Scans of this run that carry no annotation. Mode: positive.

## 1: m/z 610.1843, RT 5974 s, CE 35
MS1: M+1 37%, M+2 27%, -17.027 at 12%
<mz>355.1300 267.1742 592.9332 591.8386 281.1949 221.1099 590.8635 563.4118 371.1043 576.5800</mz>
<intensity>1.00 0.14 0.10 0.07 0.06 0.05 0.04 0.04 0.03 0.02</intensity>

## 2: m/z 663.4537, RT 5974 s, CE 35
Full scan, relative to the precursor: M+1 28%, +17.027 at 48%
<mz>607.3699 551.3905 495.3961</mz>
<intensity>1.00 0.61 0.03</intensity>

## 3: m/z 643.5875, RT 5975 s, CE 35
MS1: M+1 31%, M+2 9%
<mz>625.4635 624.6346 221.0446 264.9249 453.6770 434.2233 321.1860 607.1163 627.1658 573.5170 596.5257 316.9031 490.0530 509.2634</mz>
<intensity>1.00 0.79 0.24 0.21 0.20 0.14 0.14 0.14 0.12 0.11 0.11 0.11 0.10 0.09</intensity>

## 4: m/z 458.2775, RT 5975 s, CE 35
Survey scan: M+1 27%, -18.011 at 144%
<mz>440.0226 441.1422 364.0056 409.2386 341.2771 427.1929 309.2261 284.8575 368.2672 172.8602 147.0262 204.8784 421.3519 244.9672</mz>
<intensity>1.00 0.28 0.22 0.17 0.13 0.12 0.12 0.11 0.10 0.10 0.10 0.08 0.08 0.07</intensity>

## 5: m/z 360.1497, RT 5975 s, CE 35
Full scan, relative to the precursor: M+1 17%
<mz>324.9323 342.2978 179.9410 341.1420 289.0669 328.6618 162.7952 252.3169 235.2108 197.8507 270.2175 196.9831 203.2056 337.8306</mz>
<intensity>1.00 0.24 0.19 0.19 0.08 0.07 0.07 0.06 0.06 0.04 0.04 0.04 0.04 0.03</intensity>

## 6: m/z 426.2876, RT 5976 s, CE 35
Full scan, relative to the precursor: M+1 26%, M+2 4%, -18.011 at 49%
<mz>408.0452 409.0656 281.1761 391.0658 332.6737 356.6648 390.3461 246.2527 372.9861 366.3142 223.2496 133.0000 384.7648 249.2494</mz>
<intensity>1.00 0.23 0.20 0.19 0.12 0.11 0.08 0.08 0.07 0.06 0.06 0.05 0.05 0.04</intensity>

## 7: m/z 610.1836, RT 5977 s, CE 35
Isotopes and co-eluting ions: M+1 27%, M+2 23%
<mz>355.1403 266.9771 221.0793 281.1835 370.9880 592.4713 591.6176 574.3215</mz>
<intensity>1.00 0.22 0.08 0.06 0.06 0.04 0.02 0.02</intensity>

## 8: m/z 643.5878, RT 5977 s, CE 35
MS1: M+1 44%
<mz>576.3458 625.5798 304.3371 616.2740 337.2004 596.8242 510.9752 286.8174 353.0526 499.3567 432.5260 612.6246 465.2318 559.5937</mz>
<intensity>1.00 0.82 0.61 0.53 0.48 0.45 0.36 0.33 0.26 0.23 0.16 0.14 0.13 0.10</intensity>

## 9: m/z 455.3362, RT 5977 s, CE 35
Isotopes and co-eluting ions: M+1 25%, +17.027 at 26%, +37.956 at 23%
<mz>437.2105 182.8797 200.9886 419.3443 436.5044 255.1403 165.1959 202.9938 438.4366 325.8822 327.0536 185.1942 423.3426 136.8729</mz>
<intensity>1.00 0.43 0.15 0.14 0.12 0.09 0.06 0.05 0.04 0.03 0.03 0.03 0.02 0.02</intensity>

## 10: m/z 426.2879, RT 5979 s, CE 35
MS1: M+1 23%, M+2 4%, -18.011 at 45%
<mz>408.1419 390.8577 281.1000 359.1113 148.9165 332.6946 379.9487 408.9624 332.0346 357.0193 392.1186 195.0777 382.2941 339.2978</mz>
<intensity>1.00 0.32 0.29 0.20 0.18 0.14 0.14 0.10 0.10 0.10 0.09 0.07 0.07 0.07</intensity>

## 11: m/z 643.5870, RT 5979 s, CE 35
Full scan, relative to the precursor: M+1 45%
<mz>625.3318 626.2735 482.3466 612.6370 601.9080 500.4575 511.3685 345.0992 597.6483 372.0624 376.0933 372.9781 409.2316 607.9343</mz>
<intensity>1.00 0.70 0.31 0.29 0.19 0.18 0.17 0.16 0.14 0.13 0.13 0.09 0.09 0.09</intensity>

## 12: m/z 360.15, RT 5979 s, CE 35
<mz>324.9371 342.1642 341.2805 288.8363 316.3655 223.2143 275.2409 329.0063 248.7584 245.2686 251.1287 219.0219 144.8194 300.3046</mz>
<intensity>1.00 0.35 0.31 0.17 0.06 0.06 0.05 0.05 0.04 0.04 0.04 0.03 0.03 0.03</intensity>

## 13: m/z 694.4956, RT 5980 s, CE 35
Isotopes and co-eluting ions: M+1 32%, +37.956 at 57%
<mz>663.4069 607.4317 677.5260</mz>
<intensity>1.00 0.10 0.02</intensity>

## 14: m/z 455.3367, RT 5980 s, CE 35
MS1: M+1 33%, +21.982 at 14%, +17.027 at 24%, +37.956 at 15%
<mz>437.1234 182.8798 200.8570 419.2096 436.4291 255.1725 164.9746 202.9491 137.1101 269.0073 384.9818 423.1880 253.9926 369.3295</mz>
<intensity>1.00 0.28 0.24 0.15 0.10 0.08 0.06 0.06 0.04 0.03 0.03 0.03 0.02 0.02</intensity>

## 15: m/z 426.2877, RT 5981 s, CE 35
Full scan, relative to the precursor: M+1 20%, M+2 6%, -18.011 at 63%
<mz>408.1276 357.2489 307.7604 395.1338 153.0558 390.8918 372.3211 409.1286 229.1775 159.1926 171.1011</mz>
<intensity>1.00 0.31 0.17 0.16 0.15 0.14 0.13 0.13 0.11 0.06 0.06</intensity>

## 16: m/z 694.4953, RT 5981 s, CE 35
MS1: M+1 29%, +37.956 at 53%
<mz>663.3637 607.3381</mz>
<intensity>1.00 0.06</intensity>

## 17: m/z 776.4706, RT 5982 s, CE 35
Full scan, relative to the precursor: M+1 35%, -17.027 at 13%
<mz>759.3748 655.2726 758.1813 477.1354 293.0830 551.0560 382.1193 744.0698 611.5180 690.9904 566.9084 352.9677 253.3183 519.4893</mz>
<intensity>1.00 0.79 0.15 0.07 0.04 0.04 0.04 0.03 0.03 0.03 0.02 0.02 0.02 0.02</intensity>

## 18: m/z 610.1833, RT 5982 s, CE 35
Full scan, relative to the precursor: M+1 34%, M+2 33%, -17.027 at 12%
<mz>355.0923 356.1020 266.9374 577.8702 281.1992 282.1740 370.9468 593.9145 592.6819 507.2863 285.2159 268.0091 221.0954 366.4211</mz>
<intensity>1.00 0.56 0.18 0.07 0.06 0.06 0.06 0.06 0.06 0.05 0.05 0.04 0.03 0.03</intensity>

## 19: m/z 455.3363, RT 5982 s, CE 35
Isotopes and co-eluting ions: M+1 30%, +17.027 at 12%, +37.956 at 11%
<mz>437.0343 182.8987 200.9027 165.0012 419.0338 419.7034 438.0722 255.2155 134.9872 409.3673 381.2267 428.4558 397.2802 313.1117</mz>
<intensity>1.00 0.32 0.15 0.11 0.08 0.06 0.05 0.05 0.05 0.05 0.04 0.03 0.03 0.03</intensity>

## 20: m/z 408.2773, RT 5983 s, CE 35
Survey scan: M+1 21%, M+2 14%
<mz>390.1360 358.9057 341.3609 377.0845 391.1328 244.2295 362.7326 281.0623 357.2727 265.0976 355.4297 149.1710 189.1169 279.0433</mz>
<intensity>1.00 0.41 0.41 0.38 0.25 0.23 0.18 0.18 0.16 0.15 0.15 0.15 0.15 0.12</intensity>

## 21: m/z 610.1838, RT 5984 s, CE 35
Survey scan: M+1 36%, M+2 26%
<mz>355.0493 356.0771 267.1487 593.7173 282.2271 339.1533 372.2954 284.9124 592.7133 561.6934 371.0154 414.9246 201.0921 286.1967</mz>
<intensity>1.00 0.52 0.28 0.13 0.12 0.09 0.04 0.04 0.04 0.04 0.03 0.03 0.03 0.02</intensity>

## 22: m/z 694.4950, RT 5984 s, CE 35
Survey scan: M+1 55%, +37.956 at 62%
<mz>663.3642 607.2488 676.9814</mz>
<intensity>1.00 0.06 0.04</intensity>

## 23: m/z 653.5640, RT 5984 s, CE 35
<mz>635.5386 383.2450 401.4498 201.1659 333.4090 599.3012 365.2014 389.3693 443.5314 612.4080 439.4737 636.8412 622.4824 459.2108</mz>
<intensity>1.00 0.37 0.30 0.25 0.12 0.11 0.11 0.10 0.09 0.08 0.08 0.08 0.08 0.07</intensity>

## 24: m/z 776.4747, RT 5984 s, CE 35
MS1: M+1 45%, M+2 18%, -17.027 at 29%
<mz>759.1222 655.2680 740.4542 741.6738 729.8865 329.2893 549.4523 671.8084 550.9324 271.2250 477.1147 659.4367 759.7849 265.2616</mz>
<intensity>1.00 0.63 0.07 0.06 0.05 0.05 0.05 0.04 0.04 0.03 0.03 0.03 0.03 0.03</intensity>

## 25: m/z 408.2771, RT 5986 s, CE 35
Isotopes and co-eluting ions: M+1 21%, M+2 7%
<mz>377.2856 265.2930 341.1589 359.1992 323.3721 355.2836 391.3109 245.0124 389.7676 285.2865 191.2383 195.9742 301.8061 155.1190</mz>
<intensity>1.00 0.47 0.37 0.34 0.26 0.26 0.25 0.21 0.20 0.19 0.18 0.15 0.15 0.14</intensity>

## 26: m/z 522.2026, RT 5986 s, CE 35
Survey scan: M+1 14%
<mz>504.5942 486.8283 491.2507 298.0245 495.2669 461.2674 477.2539 323.2728 455.1042 454.4281 191.0220 449.9707 490.3974 472.0439</mz>
<intensity>1.00 0.81 0.61 0.28 0.24 0.19 0.19 0.19 0.19 0.18 0.15 0.15 0.15 0.13</intensity>

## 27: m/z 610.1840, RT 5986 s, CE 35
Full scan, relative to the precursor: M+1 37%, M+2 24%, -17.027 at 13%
<mz>355.0457 356.1699 267.1726 281.1662 370.9181 268.0550 221.0529 592.6725 282.1884 284.7928</mz>
<intensity>1.00 0.34 0.13 0.07 0.05 0.04 0.04 0.04 0.03 0.02</intensity>

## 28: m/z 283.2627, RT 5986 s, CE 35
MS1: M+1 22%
<mz>265.2381 247.1475 148.9845 95.1055 169.1610 129.0196 150.9322 109.0436 225.1008 122.9216 114.9156 134.8398 163.0692 219.2179</mz>
<intensity>1.00 0.48 0.26 0.24 0.23 0.14 0.12 0.12 0.12 0.10 0.09 0.09 0.08 0.08</intensity>

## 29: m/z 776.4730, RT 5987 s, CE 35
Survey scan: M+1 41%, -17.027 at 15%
<mz>655.4207 759.0347 477.1277 373.2781 532.7193 611.2295 551.2886 567.2696 288.9998 324.8440 507.2784 759.6926 333.0031 353.0546</mz>
<intensity>1.00 0.89 0.18 0.13 0.08 0.06 0.05 0.05 0.05 0.04 0.03 0.03 0.03 0.03</intensity>

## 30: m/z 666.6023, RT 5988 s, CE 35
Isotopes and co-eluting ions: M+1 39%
<mz>422.1686 610.5748 466.2720 317.3754 596.1219 648.6826 617.4363 298.3078 485.3553 504.6869 578.6148 581.1924 300.8594 335.1072</mz>
<intensity>1.00 0.96 0.70 0.56 0.55 0.50 0.39 0.38 0.32 0.28 0.25 0.25 0.20 0.19</intensity>

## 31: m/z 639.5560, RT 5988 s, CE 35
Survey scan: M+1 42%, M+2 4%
<mz>621.5424 389.3554 611.5703 406.9217 371.2006 373.2671 369.1312 264.3017 620.2537 387.2159 569.3284 622.4362 508.9692 269.2507</mz>
<intensity>1.00 0.85 0.54 0.40 0.28 0.18 0.13 0.10 0.10 0.08 0.08 0.08 0.07 0.07</intensity>

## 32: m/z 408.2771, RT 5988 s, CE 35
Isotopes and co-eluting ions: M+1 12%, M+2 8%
<mz>390.3338 359.1567 303.3682 315.3276 167.0184 255.2447 391.3298 145.1690 134.9783 127.0295 229.0574 281.0560 311.2647 188.7955</mz>
<intensity>1.00 0.75 0.55 0.53 0.45 0.42 0.38 0.33 0.33 0.27 0.26 0.20 0.19 0.18</intensity>

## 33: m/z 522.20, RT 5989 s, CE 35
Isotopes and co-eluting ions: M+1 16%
<mz>503.6625 504.6786 324.9086 248.8566 490.2007 361.2750 487.1328 435.1068 476.1217 485.4866</mz>
<intensity>1.00 0.19 0.18 0.11 0.11 0.08 0.07 0.06 0.06 0.05</intensity>

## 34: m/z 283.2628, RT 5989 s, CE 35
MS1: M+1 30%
<mz>265.1729 247.1942 170.9496 163.0428 149.0283 135.0140 205.1476 239.2154 154.9937 223.0161 143.0157 114.9173 95.0894 140.9558</mz>
<intensity>1.00 0.58 0.19 0.18 0.12 0.12 0.10 0.10 0.09 0.08 0.08 0.07 0.07 0.07</intensity>

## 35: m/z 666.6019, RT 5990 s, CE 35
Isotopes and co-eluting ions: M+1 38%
<mz>607.6403 311.1100 415.1134 604.3222 435.2747 324.8102 553.4951</mz>
<intensity>1.00 0.78 0.59 0.52 0.48 0.45 0.43</intensity>

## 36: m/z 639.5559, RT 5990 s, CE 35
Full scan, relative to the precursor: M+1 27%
<mz>621.4432 389.2073 583.4733 371.2451 406.6588 341.1857 369.3030 595.2493 611.8103 593.8058 563.2903 477.3204 525.9551 218.9556</mz>
<intensity>1.00 0.87 0.29 0.21 0.21 0.16 0.15 0.15 0.14 0.09 0.09 0.07 0.07 0.06</intensity>

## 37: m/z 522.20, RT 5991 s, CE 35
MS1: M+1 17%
<mz>503.5914 504.5833 303.1643 393.2138 486.8635 361.4419 392.1833 505.3586 268.9589 477.7353 146.9242 230.9451 473.2950 369.7941</mz>
<intensity>1.00 0.61 0.36 0.33 0.30 0.26 0.24 0.22 0.22 0.16 0.15 0.13 0.11 0.06</intensity>

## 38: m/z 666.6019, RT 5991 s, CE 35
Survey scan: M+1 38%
<mz>649.4434 401.2219 505.3466 621.1862 650.2562 499.4050 457.4427 281.2132 592.2908 597.3569 310.6675 337.1355 467.3857 487.3574</mz>
<intensity>1.00 0.45 0.31 0.30 0.25 0.19 0.18 0.16 0.16 0.14 0.12 0.12 0.11 0.11</intensity>

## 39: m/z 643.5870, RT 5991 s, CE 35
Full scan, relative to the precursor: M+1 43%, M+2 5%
<mz>523.1283 627.1671 419.0974 608.3502 626.1789 591.2788 480.0604 389.7252 433.0309 284.0474 371.3071</mz>
<intensity>1.00 0.97 0.23 0.13 0.12 0.11 0.10 0.10 0.08 0.04 0.04</intensity>

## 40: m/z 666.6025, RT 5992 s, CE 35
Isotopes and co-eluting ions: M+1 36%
<mz>648.2876 624.5679 554.3548 631.3600 298.7938 588.2078 482.4509 607.3181 367.0798 357.0952 613.9226</mz>
<intensity>1.00 0.98 0.86 0.60 0.55 0.50 0.38 0.33 0.30 0.19 0.16</intensity>

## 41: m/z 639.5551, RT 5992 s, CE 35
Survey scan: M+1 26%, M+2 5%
<mz>389.3763 621.4181 371.3666 611.3939 233.1933 406.1971 367.2872 373.2999 566.5077 458.6705 249.2003 391.0055 190.8501 387.2902</mz>
<intensity>1.00 0.99 0.33 0.28 0.20 0.19 0.15 0.12 0.12 0.11 0.11 0.11 0.08 0.08</intensity>

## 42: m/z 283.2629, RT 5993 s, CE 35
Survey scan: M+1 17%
<mz>265.2784 227.2721 108.8911 94.9784 241.0956 114.9136 129.1068 121.0355 122.9987 177.1850 171.1793 92.9082 107.0567 236.8199</mz>
<intensity>1.00 0.20 0.09 0.08 0.07 0.07 0.06 0.06 0.05 0.04 0.03 0.03 0.03 0.03</intensity>

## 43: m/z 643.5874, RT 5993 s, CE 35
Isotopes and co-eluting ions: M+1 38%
<mz>627.2670 523.1150 626.4532 418.9325 509.3189 625.6899 563.5755 273.8703 429.0192 609.3835 595.5662 567.3867 613.2090 608.1424</mz>
<intensity>1.00 0.88 0.09 0.09 0.08 0.07 0.05 0.05 0.04 0.04 0.04 0.04 0.03 0.03</intensity>

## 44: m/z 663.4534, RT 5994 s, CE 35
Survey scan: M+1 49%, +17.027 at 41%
<mz>607.4579 551.3935 495.4240 645.7621</mz>
<intensity>1.00 0.52 0.06 0.03</intensity>

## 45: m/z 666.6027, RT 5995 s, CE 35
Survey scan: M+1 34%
<mz>649.4941 613.9333 415.3025 505.2749 471.4432 439.0424 357.0839 650.7997 624.8729 461.5187 631.3824 312.3209 307.3582 430.8575</mz>
<intensity>1.00 0.32 0.32 0.19 0.17 0.15 0.15 0.13 0.11 0.11 0.10 0.07 0.05 0.04</intensity>

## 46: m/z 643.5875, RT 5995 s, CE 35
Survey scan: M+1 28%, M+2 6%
<mz>523.1541 627.1567 419.3428 373.0916 600.5673 554.5421 566.1932 613.3537 371.8752 612.4783 187.1212 567.3871 616.1785 405.9846</mz>
<intensity>1.00 0.94 0.16 0.08 0.06 0.05 0.05 0.05 0.04 0.04 0.04 0.04 0.03 0.02</intensity>

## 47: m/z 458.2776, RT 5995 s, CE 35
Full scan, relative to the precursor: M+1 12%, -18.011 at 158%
<mz>439.7299 440.3975 427.1351 441.3029 304.1663 394.4304 423.4616 358.4018 173.0861 228.8437 422.8145 377.1751 378.0825 206.9975</mz>
<intensity>1.00 0.88 0.70 0.51 0.38 0.23 0.22 0.22 0.20 0.19 0.16 0.14 0.13 0.13</intensity>

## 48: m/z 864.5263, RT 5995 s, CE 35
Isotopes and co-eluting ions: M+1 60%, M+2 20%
<mz>847.3143 743.2858 329.2069 397.2481 699.4422 523.5110 309.0167 528.3239 719.6408 759.1241 845.9892 805.2745 477.1849 280.2406</mz>
<intensity>1.00 0.41 0.09 0.05 0.05 0.05 0.05 0.04 0.04 0.04 0.04 0.04 0.03 0.03</intensity>

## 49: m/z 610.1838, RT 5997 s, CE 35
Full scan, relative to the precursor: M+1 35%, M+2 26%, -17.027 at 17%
<mz>355.1920 221.2277 576.8328 269.0095 366.0807 371.1375 267.1062 445.3922 215.2536 314.7458 251.2068 592.2413 395.2397 453.4227</mz>
<intensity>1.00 0.21 0.17 0.08 0.08 0.07 0.04 0.04 0.04 0.03 0.03 0.03 0.03 0.02</intensity>

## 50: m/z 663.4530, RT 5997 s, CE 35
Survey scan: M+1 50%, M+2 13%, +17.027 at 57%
<mz>607.3688 551.3987 495.3862</mz>
<intensity>1.00 0.40 0.06</intensity>

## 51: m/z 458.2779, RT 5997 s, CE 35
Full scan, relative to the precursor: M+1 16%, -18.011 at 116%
<mz>440.2037 441.3637 207.1695 439.4119 409.5017 386.4044 374.2262 261.2243 138.8168 423.0370 134.9793 410.3289 155.1947 137.0037</mz>
<intensity>1.00 0.98 0.36 0.33 0.20 0.19 0.16 0.14 0.12 0.12 0.11 0.11 0.10 0.09</intensity>

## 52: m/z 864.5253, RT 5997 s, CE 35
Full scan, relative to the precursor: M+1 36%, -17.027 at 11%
<mz>847.3870 743.2030 273.0303 329.3713 609.9401 523.1552 846.6407 311.3358 301.1444 655.6584 608.8382 520.9268 815.6474 800.5336</mz>
<intensity>1.00 0.47 0.14 0.14 0.10 0.09 0.09 0.06 0.05 0.05 0.04 0.04 0.04 0.04</intensity>

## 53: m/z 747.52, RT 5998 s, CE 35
<mz>663.5858 612.2875 730.4368 715.9835 449.3777 607.5579 729.7006 618.0410 599.5145 633.5853 635.5413 672.0419 508.3245 548.3786</mz>
<intensity>1.00 0.85 0.65 0.58 0.37 0.36 0.35 0.35 0.35 0.33 0.28 0.22 0.22 0.18</intensity>

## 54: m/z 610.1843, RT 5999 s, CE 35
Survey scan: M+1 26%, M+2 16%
<mz>355.1035 267.1158 249.0550 221.1897 371.1823 525.5734 281.2664 415.1443 265.0481 323.0623 520.7298 238.8807 576.7183 567.4770</mz>
<intensity>1.00 0.11 0.06 0.06 0.05 0.05 0.04 0.04 0.03 0.03 0.03 0.03 0.02 0.02</intensity>

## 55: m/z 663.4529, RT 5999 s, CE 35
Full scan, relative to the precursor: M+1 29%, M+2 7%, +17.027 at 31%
<mz>607.3858 551.2890 495.1501 483.1285 592.9177 645.3348</mz>
<intensity>1.00 0.42 0.04 0.02 0.02 0.02</intensity>

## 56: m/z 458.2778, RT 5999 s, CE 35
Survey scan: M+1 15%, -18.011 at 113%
<mz>439.9888 412.3821 205.1268 441.4367 248.0609 208.0404 408.9480 306.8969 207.1627 312.0162 277.2908 170.0549 344.4245 357.9792</mz>
<intensity>1.00 0.22 0.21 0.19 0.16 0.15 0.15 0.10 0.09 0.08 0.08 0.06 0.05 0.05</intensity>

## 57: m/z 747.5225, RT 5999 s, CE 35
<mz>663.5491 612.2932 730.6096 611.5021 641.3578 616.8076 585.9078 659.7436 479.3630 507.4299 650.7953 339.1902 600.3144 268.3192</mz>
<intensity>1.00 0.34 0.34 0.21 0.11 0.10 0.10 0.10 0.10 0.10 0.09 0.09 0.09 0.08</intensity>

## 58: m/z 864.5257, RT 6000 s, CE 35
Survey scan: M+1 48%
<mz>847.3907 743.3488 801.5055 477.3340 653.2173 681.4312 829.1213 331.9561 371.3482 639.1763 522.1738 433.1678 551.9521 357.1984</mz>
<intensity>1.00 0.61 0.08 0.08 0.07 0.07 0.06 0.06 0.06 0.05 0.05 0.04 0.04 0.04</intensity>

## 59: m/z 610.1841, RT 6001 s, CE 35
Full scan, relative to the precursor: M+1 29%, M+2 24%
<mz>355.1234 267.0056 371.1888 221.1897 280.9671 591.6281 592.7919 537.6114 250.9940 415.2011 559.7033</mz>
<intensity>1.00 0.17 0.09 0.07 0.06 0.06 0.03 0.03 0.02 0.02 0.02</intensity>

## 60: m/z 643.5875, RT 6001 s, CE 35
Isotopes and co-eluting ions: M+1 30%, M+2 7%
<mz>600.8501 594.4992 626.3576 467.2712 380.3570 455.1808 607.3694 403.9648 417.4194 612.2695 605.2731 401.2359 384.1915 625.6594</mz>
<intensity>1.00 0.96 0.55 0.46 0.45 0.44 0.37 0.32 0.31 0.22 0.22 0.19 0.17 0.14</intensity>

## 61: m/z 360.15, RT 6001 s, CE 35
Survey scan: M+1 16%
<mz>325.1018 342.2807 341.3965 179.9817 289.0813 251.1692 329.2801 271.0705 126.9469 201.2088 279.2494 235.1707 297.2675 145.0246</mz>
<intensity>1.00 0.50 0.32 0.20 0.16 0.15 0.13 0.08 0.05 0.05 0.04 0.04 0.04 0.04</intensity>

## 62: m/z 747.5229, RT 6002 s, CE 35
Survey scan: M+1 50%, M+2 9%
<mz>663.4243 729.2039 730.1597 535.7303 659.6064 473.2240 712.4058 612.0349 730.8444 464.2235 609.6392 321.2930 508.1079 618.0959</mz>
<intensity>1.00 0.32 0.32 0.19 0.18 0.18 0.16 0.15 0.14 0.13 0.11 0.09 0.05 0.05</intensity>

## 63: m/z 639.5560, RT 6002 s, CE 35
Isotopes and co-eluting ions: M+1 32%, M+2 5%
<mz>622.6822 594.3143 375.6620 612.6312 461.5405 275.2341 488.2840 339.9203 525.2795 390.4589 609.5428 310.1779</mz>
<intensity>1.00 0.42 0.24 0.17 0.16 0.15 0.15 0.12 0.12 0.11 0.08 0.07</intensity>

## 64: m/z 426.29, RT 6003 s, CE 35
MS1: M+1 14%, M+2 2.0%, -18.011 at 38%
<mz>408.2758 245.2890 205.1309 169.0833 380.2821 379.1989 242.1259 351.9064 183.0387 327.1412 385.3666 323.1694 171.0120 390.4164</mz>
<intensity>1.00 0.36 0.29 0.28 0.20 0.20 0.18 0.15 0.13 0.12 0.11 0.11 0.10 0.10</intensity>

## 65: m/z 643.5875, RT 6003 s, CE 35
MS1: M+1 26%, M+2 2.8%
<mz>625.3806 612.0883 485.3549 607.5283 506.1799 594.6510 626.5643 527.0562 207.2660 240.0073 251.9180 557.0676 347.1795 234.2698</mz>
<intensity>1.00 0.78 0.75 0.65 0.64 0.63 0.47 0.46 0.45 0.41 0.40 0.39 0.36 0.33</intensity>

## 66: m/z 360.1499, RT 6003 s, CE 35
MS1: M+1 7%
<mz>325.0352 342.3207 341.3383 324.3311 251.2572 197.9437 163.0014 311.1563 180.0832 343.2216 293.1974 275.2169 256.2214 200.1603</mz>
<intensity>1.00 0.48 0.38 0.11 0.09 0.06 0.05 0.05 0.05 0.05 0.04 0.04 0.04 0.04</intensity>

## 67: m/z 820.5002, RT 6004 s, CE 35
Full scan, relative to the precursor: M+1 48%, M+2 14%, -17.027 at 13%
<mz>803.2452 699.1730 802.3932 715.3674 329.3866 593.1644 477.1338 595.2389 521.0721 419.2117 681.3334 803.8603 310.8998 454.9407</mz>
<intensity>1.00 0.47 0.26 0.20 0.10 0.10 0.08 0.07 0.06 0.06 0.06 0.06 0.05 0.05</intensity>

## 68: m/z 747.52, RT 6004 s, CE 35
<mz>663.4960 729.5325 659.4101 657.8079 507.2020 704.9776 612.2350 599.4907 605.3771 547.1573 645.9708 600.5368 561.3262 334.0023</mz>
<intensity>1.00 0.17 0.15 0.13 0.11 0.11 0.11 0.11 0.10 0.10 0.09 0.07 0.06 0.06</intensity>

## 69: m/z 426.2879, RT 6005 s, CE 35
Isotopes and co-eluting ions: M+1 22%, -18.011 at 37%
<mz>408.1736 409.4156 281.1104 407.1096 182.8983 237.2040 366.6983 253.0873 265.2985 205.1440 163.1189 385.0453 201.2327 280.0921</mz>
<intensity>1.00 0.39 0.26 0.13 0.11 0.10 0.09 0.08 0.07 0.06 0.05 0.05 0.05 0.05</intensity>

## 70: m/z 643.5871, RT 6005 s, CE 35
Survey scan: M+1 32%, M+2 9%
<mz>625.2309 522.5735 305.1743 589.2205 541.3211 275.3383 607.5526 599.4055 567.6525 485.5934 606.8640 508.4341 535.1840 590.1028</mz>
<intensity>1.00 0.97 0.71 0.69 0.63 0.62 0.61 0.58 0.56 0.55 0.52 0.49 0.44 0.43</intensity>

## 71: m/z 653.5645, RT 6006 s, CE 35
<mz>635.5079 597.4014 401.1824 365.3634 471.5602 625.7652 541.6874 599.5085 383.3744 218.8322 389.2429 345.2892 213.1287 439.4536</mz>
<intensity>1.00 0.18 0.14 0.13 0.12 0.11 0.11 0.11 0.10 0.08 0.08 0.07 0.07 0.06</intensity>

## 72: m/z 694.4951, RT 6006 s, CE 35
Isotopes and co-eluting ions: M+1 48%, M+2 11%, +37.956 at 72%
<mz>663.5059 662.8810 607.3270</mz>
<intensity>1.00 0.09 0.07</intensity>

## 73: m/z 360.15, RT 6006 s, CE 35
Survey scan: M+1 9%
<mz>324.8743 342.2438 307.0777 252.3002 288.9158 162.9441 315.1152 343.0549 251.2741 275.2333 312.1726 351.2426 329.0043 233.1219</mz>
<intensity>1.00 0.53 0.14 0.13 0.12 0.09 0.08 0.07 0.07 0.06 0.06 0.06 0.06 0.04</intensity>

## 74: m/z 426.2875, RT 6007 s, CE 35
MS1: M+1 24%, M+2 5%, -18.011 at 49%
<mz>408.3422 407.6920 409.3050 389.9202 339.2045 225.1887 395.3217 354.8073 412.4499 146.9351 243.2598 341.2346 335.8818 164.9155</mz>
<intensity>1.00 0.29 0.22 0.15 0.12 0.07 0.07 0.07 0.07 0.06 0.06 0.06 0.05 0.05</intensity>

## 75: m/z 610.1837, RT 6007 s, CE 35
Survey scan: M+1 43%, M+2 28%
<mz>355.1302 356.1661 267.0937 281.1966 267.9731 220.9944 489.9810 578.1907 592.5281 515.5142 372.2472 285.0295 576.6859 372.9128</mz>
<intensity>1.00 0.56 0.31 0.22 0.20 0.17 0.08 0.07 0.07 0.04 0.04 0.04 0.04 0.03</intensity>

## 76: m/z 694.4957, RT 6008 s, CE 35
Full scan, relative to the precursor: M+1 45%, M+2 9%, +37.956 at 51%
<mz>663.4301 607.3067 677.4341</mz>
<intensity>1.00 0.06 0.03</intensity>

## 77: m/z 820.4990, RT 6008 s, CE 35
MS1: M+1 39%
<mz>803.2363 699.2001 549.1301 595.4042 681.1468 611.1289 655.3531 356.9723 653.3934 477.2639 401.3083 329.2703 253.1284</mz>
<intensity>1.00 0.67 0.06 0.06 0.05 0.04 0.04 0.03 0.03 0.03 0.02 0.02 0.02</intensity>

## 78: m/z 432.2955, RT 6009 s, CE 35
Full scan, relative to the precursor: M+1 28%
<mz>414.2140 270.0070 400.9065 347.3112 261.1852 383.2049 395.9422 181.0316 304.0836 397.1810 282.8755 386.3778 243.7287 324.6749</mz>
<intensity>1.00 0.29 0.24 0.16 0.15 0.15 0.13 0.13 0.12 0.10 0.09 0.09 0.08 0.07</intensity>

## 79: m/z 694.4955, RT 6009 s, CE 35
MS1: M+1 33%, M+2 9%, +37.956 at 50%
<mz>663.4404 607.3637</mz>
<intensity>1.00 0.05</intensity>

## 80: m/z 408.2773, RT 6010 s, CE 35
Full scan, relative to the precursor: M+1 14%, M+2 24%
<mz>377.3465 390.2646 363.2361 343.0485 239.1389 287.2371 390.9641 155.0219 345.2984 301.1263 227.0962 372.1042 341.3024 348.7524</mz>
<intensity>1.00 0.24 0.19 0.13 0.11 0.10 0.08 0.07 0.06 0.06 0.05 0.05 0.05 0.05</intensity>

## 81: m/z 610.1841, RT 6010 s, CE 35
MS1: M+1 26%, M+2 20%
<mz>355.0847 356.1155 267.0787 281.1117 593.6021 370.9199 221.0825 268.1724 282.1039 592.6730 373.1867 249.0253</mz>
<intensity>1.00 0.53 0.12 0.07 0.06 0.06 0.06 0.04 0.04 0.03 0.03 0.03</intensity>

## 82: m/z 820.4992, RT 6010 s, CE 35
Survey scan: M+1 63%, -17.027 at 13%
<mz>803.2959 699.2247 802.6695 329.1132 595.4066 803.8978 505.4340 784.2403 311.1328 478.3192 611.2540 715.1993 696.3442 759.5140</mz>
<intensity>1.00 0.95 0.18 0.14 0.10 0.07 0.07 0.06 0.06 0.06 0.05 0.05 0.05 0.05</intensity>

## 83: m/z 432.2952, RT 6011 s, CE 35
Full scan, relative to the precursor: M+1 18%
<mz>414.2280 396.0101 386.2243 401.0434 373.0948 336.0528 306.1379 250.0027 413.2961 383.1463 355.1714 344.2277 408.1070 231.9731</mz>
<intensity>1.00 0.68 0.49 0.48 0.45 0.42 0.41 0.33 0.31 0.30 0.30 0.28 0.27 0.25</intensity>

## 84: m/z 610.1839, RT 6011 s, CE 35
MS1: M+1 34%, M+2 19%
<mz>355.0511 356.1213 267.0974 281.1866 268.0871 370.9767 592.4200 221.1800 593.4330 282.1772 284.8500 222.0803 372.1141 577.9693</mz>
<intensity>1.00 0.36 0.16 0.08 0.06 0.05 0.04 0.04 0.03 0.03 0.03 0.03 0.02 0.02</intensity>

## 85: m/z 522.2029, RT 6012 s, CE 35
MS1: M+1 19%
<mz>486.7276 504.2727 408.1481 213.0217 457.3263 425.4436 420.8185 361.8599 251.0843 391.2359 491.2672 472.3182 518.5842 495.0400</mz>
<intensity>1.00 0.46 0.43 0.40 0.37 0.27 0.23 0.23 0.21 0.18 0.18 0.16 0.15 0.15</intensity>

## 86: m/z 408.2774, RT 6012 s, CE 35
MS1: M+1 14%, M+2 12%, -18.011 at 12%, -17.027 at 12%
<mz>377.1866 390.1288 363.3840 239.2999 279.3344 337.0605 372.2257 391.1771 229.2519 341.0543 163.0687 355.4295 275.9078 358.9380</mz>
<intensity>1.00 0.27 0.15 0.13 0.11 0.11 0.10 0.09 0.07 0.07 0.06 0.06 0.05 0.05</intensity>

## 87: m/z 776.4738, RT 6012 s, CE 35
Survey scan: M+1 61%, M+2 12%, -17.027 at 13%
<mz>759.3102 655.3021 758.6509 551.2043 521.0336 374.8583 677.6190 611.3949 715.1785 477.4711 507.5585 220.1852 582.7986 416.9462</mz>
<intensity>1.00 0.56 0.19 0.07 0.05 0.04 0.03 0.03 0.03 0.03 0.03 0.02 0.02 0.02</intensity>

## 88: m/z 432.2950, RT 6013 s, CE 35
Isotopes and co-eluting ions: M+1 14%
<mz>414.3501 275.9392 302.1395 383.2917 415.4634 343.6900 239.2742 281.0545 384.2443 171.0858 371.3642 226.9450 269.7130 320.1328</mz>
<intensity>1.00 0.62 0.57 0.56 0.54 0.34 0.33 0.32 0.29 0.27 0.26 0.24 0.22 0.22</intensity>

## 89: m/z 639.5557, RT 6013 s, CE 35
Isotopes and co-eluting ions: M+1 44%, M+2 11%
<mz>621.3903 389.3440 611.5483 371.3933 407.0794 622.4235 369.3972 387.2438 271.3313 373.3043 563.9943 589.2520 205.2325 406.3226</mz>
<intensity>1.00 0.74 0.68 0.37 0.35 0.19 0.18 0.16 0.16 0.14 0.14 0.13 0.12 0.10</intensity>

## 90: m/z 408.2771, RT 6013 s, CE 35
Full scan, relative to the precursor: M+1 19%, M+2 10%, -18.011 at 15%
<mz>377.2351 363.2133 390.2474 373.2577 389.3815 391.3178 195.0068 362.1377 380.3347 272.9454 164.9562 257.2231 287.0304 359.4077</mz>
<intensity>1.00 0.46 0.16 0.14 0.12 0.11 0.09 0.09 0.08 0.06 0.06 0.05 0.05 0.04</intensity>

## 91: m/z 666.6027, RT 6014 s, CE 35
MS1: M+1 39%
<mz>648.4649 610.3520 649.4514 635.3644 553.3054 617.6530 585.7595 382.1328 630.7357 461.3175 606.4974 630.0904 589.0223 264.9706</mz>
<intensity>1.00 0.43 0.34 0.33 0.18 0.15 0.14 0.14 0.13 0.13 0.12 0.12 0.10 0.10</intensity>

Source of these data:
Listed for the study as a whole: food metagenome, blank sample
Acquired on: LTQ-FT (Thermo Fisher Scientific)
Sample: organism: food metagenome; food: Honey
Title: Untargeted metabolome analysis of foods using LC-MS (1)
